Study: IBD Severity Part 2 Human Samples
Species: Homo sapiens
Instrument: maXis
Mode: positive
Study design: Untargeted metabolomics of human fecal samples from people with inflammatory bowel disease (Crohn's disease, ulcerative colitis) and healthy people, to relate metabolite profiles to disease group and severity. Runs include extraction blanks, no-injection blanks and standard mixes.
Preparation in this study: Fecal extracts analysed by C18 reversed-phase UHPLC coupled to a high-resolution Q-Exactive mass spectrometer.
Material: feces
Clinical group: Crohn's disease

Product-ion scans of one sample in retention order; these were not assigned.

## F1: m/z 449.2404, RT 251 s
{"peakList": {"128.069": 24, "129.072": 4, "161.132": 4, "255.209": 4, "273.217": 5, "430.331": 100, "431.334": 28, "432.339": 6, "449.238": 4}}

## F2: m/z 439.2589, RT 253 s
{"peakList": {"151.076": 6, "167.070": 15, "173.130": 9, "178.088": 15, "179.094": 100, "180.098": 28, "211.031": 7, "257.093": 7, "260.164": 14, "280.125": 6, "290.118": 5, "308.093": 6, "315.167": 10, "335.066": 6, "364.121": 6, "421.251": 5, "424.236": 6, "439.258": 23}}

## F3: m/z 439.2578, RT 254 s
{"peakList": {"85.064": 7, "123.041": 12, "135.043": 7, "137.059": 20, "151.072": 8, "165.087": 9, "166.083": 9, "167.068": 18, "168.100": 10, "178.087": 15, "179.094": 100, "180.099": 10, "280.049": 7, "303.207": 10, "315.171": 14, "424.244": 11, "425.233": 9, "439.256": 26}}

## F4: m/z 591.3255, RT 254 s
{"peakList": {"177.111": 7, "180.098": 9, "293.183": 12, "305.156": 7, "345.192": 9, "469.174": 10, "470.265": 100, "471.268": 12, "485.148": 8, "508.199": 8, "514.264": 12, "532.271": 45, "570.172": 7, "574.267": 7, "583.278": 7, "589.218": 15, "589.303": 15, "591.319": 7}}

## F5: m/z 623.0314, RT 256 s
{"peakList": {"331.953": 6, "344.174": 13, "351.957": 6, "393.970": 15, "413.978": 11, "415.974": 10, "455.986": 11, "468.249": 34, "469.254": 9, "475.993": 19, "477.989": 28, "540.006": 86, "541.005": 10, "558.017": 28, "559.022": 5, "593.334": 22, "594.336": 9, "623.034": 100}}

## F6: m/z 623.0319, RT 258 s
{"peakList": {"331.952": 7, "393.970": 10, "413.977": 7, "415.972": 8, "455.986": 12, "457.983": 4, "468.246": 4, "475.991": 13, "477.992": 17, "540.006": 72, "541.012": 7, "558.017": 21, "623.031": 100}}

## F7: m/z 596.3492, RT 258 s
{"peakList": {"123.045": 6, "124.041": 6, "126.093": 9, "127.097": 6, "166.087": 8, "180.101": 19, "192.102": 6, "220.039": 8, "299.177": 28, "300.178": 25, "301.180": 12, "345.179": 49, "346.183": 10, "470.264": 100, "471.265": 32, "577.265": 8, "593.331": 11, "596.357": 29}}

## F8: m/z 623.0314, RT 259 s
{"peakList": {"125.991": 5, "287.950": 3, "331.954": 9, "351.957": 5, "393.971": 14, "413.977": 10, "415.973": 11, "455.989": 10, "475.995": 15, "477.992": 32, "540.005": 79, "541.013": 12, "558.016": 24, "623.033": 100}}

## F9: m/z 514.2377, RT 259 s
{"peakList": {"151.075": 4, "164.015": 36, "165.019": 4, "196.042": 32, "197.043": 4, "207.031": 5, "210.060": 7, "213.121": 4, "238.052": 100, "239.054": 11, "240.046": 5, "256.093": 5, "260.164": 13, "261.169": 7, "277.191": 24, "278.193": 4, "353.174": 4, "514.236": 40}}

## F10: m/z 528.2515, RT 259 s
{"peakList": {"163.035": 5, "164.015": 49, "165.023": 7, "168.101": 4, "177.091": 7, "180.101": 16, "196.041": 34, "206.024": 5, "207.035": 5, "210.061": 4, "238.052": 100, "239.053": 15, "260.164": 24, "262.162": 4, "283.060": 4, "291.207": 77, "292.210": 22, "528.252": 71}}

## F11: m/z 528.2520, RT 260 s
{"peakList": {"133.086": 4, "163.036": 4, "164.015": 33, "165.020": 10, "180.101": 17, "196.041": 22, "197.046": 3, "207.035": 3, "210.058": 6, "233.154": 4, "238.052": 100, "239.057": 18, "248.149": 3, "260.165": 18, "291.206": 61, "292.210": 12, "526.270": 4, "528.252": 35}}

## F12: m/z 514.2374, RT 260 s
{"peakList": {"121.089": 5, "133.085": 5, "164.016": 37, "164.069": 4, "165.023": 10, "177.089": 7, "180.101": 9, "196.042": 21, "207.037": 6, "210.056": 5, "238.054": 100, "239.052": 11, "240.055": 6, "260.162": 13, "277.193": 11, "278.191": 6, "399.144": 5, "514.235": 14}}
